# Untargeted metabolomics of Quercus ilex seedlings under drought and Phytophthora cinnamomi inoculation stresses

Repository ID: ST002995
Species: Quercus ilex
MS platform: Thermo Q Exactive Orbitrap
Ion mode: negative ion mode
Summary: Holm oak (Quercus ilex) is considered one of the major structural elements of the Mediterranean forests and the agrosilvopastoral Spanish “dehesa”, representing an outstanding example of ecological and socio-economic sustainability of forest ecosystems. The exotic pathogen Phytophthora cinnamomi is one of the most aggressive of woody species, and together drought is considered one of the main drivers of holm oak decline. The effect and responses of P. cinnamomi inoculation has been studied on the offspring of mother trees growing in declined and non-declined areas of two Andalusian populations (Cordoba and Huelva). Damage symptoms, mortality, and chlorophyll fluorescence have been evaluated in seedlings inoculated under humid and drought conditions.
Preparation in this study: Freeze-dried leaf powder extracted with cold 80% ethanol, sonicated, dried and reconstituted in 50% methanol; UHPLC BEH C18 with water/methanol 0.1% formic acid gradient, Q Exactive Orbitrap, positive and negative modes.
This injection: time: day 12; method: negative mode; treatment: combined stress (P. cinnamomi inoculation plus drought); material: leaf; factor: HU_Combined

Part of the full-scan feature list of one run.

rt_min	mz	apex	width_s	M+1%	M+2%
5.45	665.207	1.1e6	3	35	-
5.45	301.106	9.2e5	3	-	-
5.45	443.251	8.2e5	3	28	-
5.45	113.989	7.0e6	2	-	-
5.45	483.161	2.4e6	3	27	-
5.45	393.119	1.4e6	2	18	-
5.45	317.122	9.5e5	3	15	-
5.45	491.047	8.7e5	3	34	-
5.45	417.044	8.2e5	3	25	-
5.46	679.262	1.3e6	5	-	-
5.46	501.196	1.2e6	4	23	-
5.46	439.182	4.7e6	3	22	4
5.46	433.208	4.2e6	4	26	-
5.46	549.173	3.9e6	3	29	9
5.47	453.177	9.8e5	3	21	66
5.47	683.087	8.7e5	6	-	-
5.48	713.076	3.5e6	3	36	9
5.48	637.081	3.5e6	3	36	9
5.48	633.216	3.4e6	3	35	7
5.48	613.083	2.9e6	3	34	-
5.48	663.206	2.7e6	3	31	-
5.48	679.221	1.8e6	3	35	-
5.48	651.076	1.6e6	3	32	34
5.48	479.156	1.6e6	3	30	-
5.48	415.088	1.0e6	3	-	-
5.48	567.208	8.8e5	3	-	-
5.48	399.129	4.0e6	3	19	4
5.48	593.148	9.2e5	3	38	-
5.49	591.190	4.0e6	6	27	7
5.49	575.175	2.5e6	5	25	-
5.49	509.223	4.0e6	3	24	-
5.49	201.113	2.0e6	5	-	-
5.49	345.134	1.8e6	3	20	-
5.49	577.211	1.4e6	3	23	-
5.49	315.124	9.7e5	3	21	-
5.49	375.145	9.1e5	3	26	-
5.49	513.175	8.0e5	6	31	-
5.50	375.166	5.0e6	3	20	-
5.50	451.103	2.8e6	3	25	-
5.50	443.154	1.5e6	3	22	-
5.50	393.176	1.1e6	4	-	-
5.50	445.170	7.7e5	3	19	-
5.50	398.088	1.7e6	3	25	-
5.50	200.129	1.2e6	3	-	-
5.51	195.066	2.8e6	3	11	-
5.52	112.982	2.4e6	11	-	-
5.52	511.240	1.5e6	3	30	-
5.52	273.077	7.6e6	3	16	-
5.52	463.182	4.6e6	3	23	4
5.52	319.082	2.5e6	3	18	-
5.52	451.125	1.1e6	3	21	-
5.52	371.053	9.1e5	3	-	-
5.53	387.070	6.0e6	2	20	3
5.53	137.024	5.3e6	3	9	-
5.53	495.187	2.4e6	3	29	-
5.53	341.064	7.6e5	3	17	-
5.54	441.083	2.2e6	3	31	-
5.54	241.108	1.6e6	3	12	-
5.54	359.125	1.2e6	2	19	-
5.54	567.208	9.1e5	3	33	-
5.54	199.097	8.5e5	3	-	-
5.54	555.075	8.0e5	2	24	-
5.54	481.135	7.7e5	4	27	-
5.54	449.072	6.1e6	3	23	5
5.54	487.146	9.4e5	3	27	-
5.55	265.075	1.8e6	3	14	8
5.55	450.140	1.2e6	3	20	-
5.55	359.135	5.0e6	3	18	3
5.55	491.167	1.3e6	3	30	12
5.55	509.166	9.2e5	2	26	-
5.55	660.209	9.1e5	3	45	-
5.56	113.989	6.5e6	1	-	-
5.56	247.064	2.3e6	2	9	7
5.56	627.229	1.0e6	3	33	-
5.57	559.218	8.0e5	6	-	-
5.57	537.218	7.8e6	3	25	5
5.57	867.090	6.9e6	3	41	13
5.57	261.134	2.9e6	3	14	-
5.57	501.029	2.8e6	3	25	-
5.57	431.025	1.3e6	3	26	25
5.57	449.036	1.2e6	3	18	-
5.57	441.122	9.1e5	3	19	-
5.57	481.062	7.9e5	3	22	-
5.58	843.287	1.7e6	3	51	16
5.58	193.050	1.6e6	3	12	-
5.58	377.161	1.5e6	2	19	-
5.58	403.161	1.2e6	4	20	-
5.58	605.206	1.0e6	3	30	-
5.58	541.208	1.0e6	3	-	-
5.58	173.082	6.9e6	3	9	-
5.59	569.265	1.1e6	3	32	-
5.59	549.306	7.9e5	3	27	-
5.59	391.161	5.0e6	3	19	-
5.59	583.280	1.6e6	3	39	11
5.60	617.133	3.7e6	3	30	9
5.60	112.982	2.6e6	7	-	-
5.60	487.306	2.5e6	3	25	33
5.60	175.097	1.3e6	3	9	-
5.60	515.176	9.5e5	3	30	-
5.60	226.978	3.6e6	96	6	-
5.60	279.124	2.3e6	3	22	-
5.60	565.322	1.9e6	3	32	-
5.60	459.148	1.7e6	3	26	-
5.60	514.324	1.1e6	3	35	-
5.60	597.148	1.1e6	3	38	-
5.61	463.086	3.8e6	2	21	-
5.61	541.135	1.8e6	3	32	-
5.61	479.213	1.6e6	3	21	-
5.61	661.193	1.1e6	3	29	-
5.61	417.044	9.5e5	3	-	-
5.61	349.093	9.3e5	3	20	-
5.61	289.166	8.6e5	3	-	-
5.61	331.122	8.1e5	3	20	-
5.61	377.181	6.5e6	3	20	4
5.61	445.170	3.6e6	3	21	-
5.61	515.190	3.0e6	3	22	38
5.61	645.178	1.4e6	3	22	-
5.61	542.210	8.5e5	6	29	-
5.63	477.198	2.5e6	3	23	-
5.63	581.224	2.8e6	5	32	10
5.63	565.229	2.1e6	3	34	14
5.63	611.234	1.8e6	3	33	8
5.63	563.196	8.7e5	4	-	-
5.64	485.188	2.8e6	3	24	-
5.64	435.130	1.2e6	3	30	-
5.64	539.175	9.2e5	3	31	-
5.65	471.187	2.1e6	3	27	-
5.65	217.108	1.7e6	3	12	-
5.65	495.208	5.6e6	4	24	5
5.65	551.213	4.5e6	3	29	-
5.65	507.169	1.9e6	3	23	-
5.65	307.140	1.8e6	3	15	-
5.65	393.176	1.7e6	3	21	-
5.65	505.208	1.6e6	2	24	-
5.66	130.944	3.8e6	20	-	-
5.66	441.198	3.7e6	3	19	4
5.66	377.160	2.9e6	3	21	-
5.66	179.108	2.8e6	3	14	-
5.66	78.959	2.8e6	56	-	-
5.66	368.056	2.6e6	3	17	-
5.66	337.127	1.9e6	3	17	-
5.66	491.154	1.3e6	3	22	-
5.66	203.129	1.1e6	3	-	-
5.66	541.208	1.1e6	3	-	-
5.66	154.974	7.7e5	10	-	-
5.66	259.110	3.8e6	3	16	31
5.66	607.260	1.4e6	3	30	-
5.66	166.994	8.1e5	10	-	-
5.67	535.218	6.6e6	3	30	-
5.67	521.166	2.9e6	3	30	-
5.67	539.235	2.1e6	4	28	-
5.67	523.182	1.3e6	4	32	-
5.67	551.234	1.2e6	6	31	-
5.67	603.206	8.0e5	3	39	-
5.68	423.166	3.6e6	3	22	-
5.68	136.991	7.9e5	3	-	-
5.69	569.187	6.8e6	3	30	10
5.69	112.982	2.5e6	10	-	-
5.69	489.161	1.3e6	3	-	-
5.69	387.072	7.7e5	3	23	-
5.69	113.989	7.5e6	2	-	-
5.69	451.103	3.3e6	3	26	5
5.69	699.272	1.0e6	3	32	-
5.70	475.182	2.8e6	3	22	-
5.70	399.129	1.3e6	3	23	-
5.70	435.223	8.2e5	3	-	-
5.70	449.062	7.8e5	3	16	-
5.70	515.044	7.5e5	3	28	-
5.70	375.166	3.8e6	3	18	-
5.70	551.178	2.9e6	3	28	-
5.70	567.208	2.7e6	3	27	5
5.70	521.202	8.0e5	3	33	-
5.70	249.964	8.0e5	10	-	-
5.70	443.154	7.7e5	3	24	-
5.71	513.122	8.1e5	3	18	-
5.71	391.161	5.6e6	3	18	-
5.71	597.218	1.2e6	3	35	-
5.71	501.161	9.9e5	4	21	-
5.72	477.067	2.1e6	3	30	-
5.72	449.203	1.1e6	4	24	-
5.72	393.061	8.4e5	3	-	-
5.73	359.135	4.8e6	3	19	4
5.73	227.129	2.0e6	3	17	-
5.73	555.224	1.7e6	4	33	-
5.73	505.208	5.9e6	3	28	-
5.73	577.081	5.6e6	3	26	-
5.73	619.201	2.4e6	3	31	11
5.73	603.185	1.3e6	3	29	-
5.73	509.164	9.3e5	3	26	-
5.74	365.181	5.6e6	3	20	4
5.74	431.059	4.6e6	3	18	4
5.74	317.066	3.4e6	3	15	-
5.74	521.166	2.3e6	3	27	-
5.74	403.161	1.3e6	3	22	-
5.74	577.211	1.2e6	5	-	-
5.74	525.197	1.2e6	3	28	-
5.74	433.170	8.0e5	3	-	-
5.74	361.093	1.4e6	3	19	-
5.74	433.114	8.3e5	4	-	-
5.74	165.092	7.6e5	3	-	-
5.75	341.066	1.9e6	3	18	-
5.75	393.155	1.8e6	3	21	-
5.75	455.060	1.6e6	6	21	-
5.75	393.119	8.4e5	3	19	-
5.75	113.989	7.8e6	5	-	-
5.75	619.239	8.1e5	3	40	-
5.76	573.234	2.3e6	4	36	8
5.76	393.176	1.3e6	4	20	-
5.76	401.049	6.6e6	3	20	-
5.76	448.060	4.0e6	3	-	-
5.76	345.119	2.4e6	3	15	-
5.76	499.203	1.1e6	3	23	-
5.77	599.104	6.6e6	3	32	9
5.77	575.119	4.8e6	3	33	7
5.77	355.043	1.0e6	3	20	-
5.77	713.097	1.0e6	3	36	-
5.78	441.198	2.9e6	3	21	-
5.78	517.192	3.2e6	3	21	-
5.78	345.098	2.0e6	3	16	-
5.78	539.234	1.8e6	4	-	-
5.78	565.192	1.8e6	3	26	-
5.78	557.224	1.4e6	3	30	-
5.78	403.197	1.0e6	3	21	-
5.78	911.152	9.7e5	2	41	-
5.78	289.072	7.9e5	4	-	-
5.79	577.081	6.2e6	4	27	7
5.79	629.114	1.2e6	3	37	-
5.79	583.047	8.7e5	3	23	-
5.79	531.075	7.0e6	3	24	-
5.79	561.065	4.5e6	3	26	7
5.79	375.166	4.5e6	3	17	-
5.79	339.142	9.2e5	3	-	-
5.79	651.249	9.1e5	3	26	-
5.79	599.065	7.6e5	3	-	-
5.80	113.989	7.5e6	7	-	-
5.80	927.184	3.1e6	3	47	16
5.80	581.023	1.3e6	3	31	-
5.80	101.024	1.1e6	203	-	-
5.80	499.065	1.1e6	3	29	27
5.80	595.039	9.8e5	3	33	-
5.80	261.126	8.1e5	3	-	-
5.80	461.072	5.2e6	3	24	-
5.81	765.094	8.8e6	3	35	11
5.81	477.198	5.1e6	4	23	-
5.81	316.994	4.2e6	3	17	-
5.81	331.009	4.0e6	3	17	-
5.81	603.005	2.6e6	3	30	9
5.81	344.988	1.8e6	3	17	-
5.81	363.036	1.5e6	3	18	-
5.81	343.140	1.4e6	3	19	-
5.81	645.255	8.0e5	3	34	-
5.82	433.208	4.9e6	9	21	-
5.82	451.164	4.1e6	4	21	-
5.82	481.114	3.0e6	3	26	-
5.82	249.080	1.7e6	3	-	-
5.82	349.020	1.6e6	3	18	-
5.82	347.004	1.0e6	3	24	-
5.82	299.991	9.1e5	3	-	-
5.82	307.140	8.5e5	3	22	-
5.83	537.198	4.3e6	3	30	-
5.83	368.986	1.4e6	4	18	-
5.83	379.030	8.4e5	4	24	-
5.84	629.220	4.3e6	3	32	12
5.84	503.096	1.2e6	3	25	-
5.84	533.085	9.7e5	4	25	-
5.84	354.192	8.7e5	3	-	-
5.84	361.150	1.1e6	3	-	-
5.84	563.234	1.0e6	3	30	-
5.84	433.114	8.7e5	3	24	-
5.84	497.224	7.7e5	3	25	-
5.85	549.101	5.4e6	3	27	8
5.85	501.162	1.4e6	3	26	-
5.85	317.066	1.4e6	3	20	-
5.85	511.164	1.2e6	3	28	-
5.85	615.245	9.3e5	3	36	-
5.85	539.214	4.5e6	4	28	6
5.85	595.261	4.4e6	3	26	8
5.85	755.183	1.4e6	3	37	-
5.85	507.208	1.1e6	7	31	-
5.85	561.086	8.2e5	3	28	-
5.85	465.198	7.7e5	9	24	-
5.85	653.206	7.6e5	3	31	-
5.86	599.104	1.8e6	3	30	-
5.86	549.123	2.8e6	3	27	-
5.86	355.103	8.0e5	3	19	-
5.86	513.160	8.0e5	3	28	-
5.87	523.239	1.9e6	4	25	-
5.87	315.087	1.8e6	8	-	-
5.87	671.255	1.5e6	3	38	-
5.87	621.238	1.4e6	3	29	-
5.87	589.230	1.1e6	4	35	-
5.87	487.133	9.6e5	3	37	-
5.87	130.944	3.1e6	4	-	-
5.87	601.229	2.7e6	4	34	10
5.88	391.161	4.6e6	3	20	-
5.88	625.214	3.8e6	3	33	9
5.88	439.067	2.5e6	3	25	-
5.88	112.982	2.3e6	5	-	-
5.88	693.201	1.1e6	3	38	-
5.88	397.150	1.0e6	3	22	-
5.88	677.185	7.6e5	3	32	-
5.88	347.113	1.2e6	9	23	-
5.89	459.148	4.2e6	4	20	-
5.89	461.107	3.6e6	7	24	5
5.89	136.991	1.8e6	3	-	-
5.89	511.241	1.3e6	3	-	-
5.89	489.162	8.9e5	2	26	-
5.89	130.944	3.9e6	2	-	-
5.89	523.164	1.3e6	3	20	-
5.89	631.241	1.1e6	3	33	-
5.90	455.177	3.5e6	3	22	-
5.90	593.208	1.5e6	3	-	-
5.90	569.224	1.3e6	3	30	-
5.90	287.056	9.5e5	3	14	-
5.90	443.132	1.8e6	3	16	-
5.90	639.206	8.5e5	4	38	-
5.91	467.167	6.5e6	3	23	6
5.91	413.143	2.4e6	3	21	-
5.91	511.124	8.6e5	4	-	-
5.92	241.156	6.5e6	3	14	-
5.92	527.234	2.7e6	4	24	-
5.92	669.195	7.7e5	3	41	-
5.92	355.148	8.6e6	3	14	3
5.92	577.211	5.3e6	4	26	-
5.92	463.218	1.5e6	3	20	-
5.92	695.507	1.3e6	3	40	-
5.92	561.195	1.2e6	4	28	-
5.92	499.196	8.1e5	3	-	-
5.93	173.082	2.5e6	3	11	-
5.93	555.208	2.4e6	3	28	-
5.93	611.255	4.7e6	3	29	7
5.93	607.179	4.5e6	3	28	8
5.93	131.071	3.2e6	3	-	-
5.93	461.203	1.2e6	3	18	-
5.93	1019.413	9.1e5	2	54	-
5.93	621.184	7.6e5	3	-	-
5.94	577.190	5.2e6	3	32	-
5.94	545.179	5.1e6	3	31	-
5.94	629.115	3.9e6	3	33	9
5.94	539.234	1.8e6	7	28	-
5.94	572.198	1.5e6	3	-	-
5.94	627.139	1.4e6	3	28	-
5.94	607.221	1.1e6	3	-	-
5.94	574.225	9.5e5	3	34	-
5.94	645.177	7.8e5	3	-	-
5.94	641.154	1.7e6	3	40	14
5.94	743.108	1.1e6	3	36	-
5.94	373.129	1.0e6	3	19	-
5.95	137.024	8.8e6	4	7	-
5.95	393.177	1.2e6	6	24	-
5.95	347.171	1.1e6	5	21	-
5.95	547.178	2.1e6	5	-	-
5.96	713.097	8.4e6	3	30	8
5.96	501.065	1.8e6	3	26	-
5.96	697.081	1.8e6	3	32	-
5.96	635.081	1.6e6	3	32	40
5.96	563.195	9.9e5	3	29	-
5.96	621.086	1.7e6	3	29	-
5.96	597.089	1.3e6	3	35	-
5.96	431.062	9.8e5	4	32	-
5.97	547.070	3.8e6	3	25	5
5.97	391.161	2.1e6	3	20	-
5.97	593.208	1.9e6	3	32	-
5.97	567.208	1.7e6	3	29	-
5.97	531.054	1.2e6	3	28	-
5.97	331.140	7.5e5	3	-	-
5.97	372.250	2.9e6	3	19	-
5.97	136.991	1.1e6	3	-	-
5.97	403.114	8.3e5	3	-	-
5.97	589.230	8.2e5	3	35	-
5.98	273.134	1.8e6	3	16	-
5.98	207.066	1.7e6	3	13	-
5.98	649.250	8.4e5	4	-	-
5.98	603.245	4.7e6	4	32	9
5.98	165.056	1.1e6	3	-	-
5.98	440.238	1.0e6	3	22	-
5.99	467.177	1.7e6	3	15	-
5.99	110.976	2.6e6	7	-	-
5.99	361.150	2.6e6	4	18	-
5.99	597.276	2.5e6	3	31	-
5.99	625.214	1.1e6	3	40	-
5.99	743.235	7.9e5	3	36	-
6.00	521.185	3.7e6	3	23	-
6.00	445.169	1.7e6	5	-	-
6.00	505.170	1.2e6	3	22	-
6.00	419.135	2.3e6	3	25	-
6.00	583.167	1.6e6	3	31	-
6.01	377.182	6.4e6	5	20	3
6.01	91.004	5.9e6	136	2	-
6.01	533.127	2.2e6	3	24	-
6.01	393.155	8.2e5	3	28	-
6.01	477.140	8.0e5	3	25	-
6.02	473.165	1.4e6	3	22	-
6.02	473.130	8.1e5	3	22	-
6.02	511.239	6.1e6	4	28	6
6.02	130.944	3.9e6	5	-	-
6.02	579.227	1.8e6	4	29	-
6.02	497.224	8.4e5	3	24	-
6.03	447.187	2.9e6	5	22	-
6.03	173.082	1.7e6	3	-	-
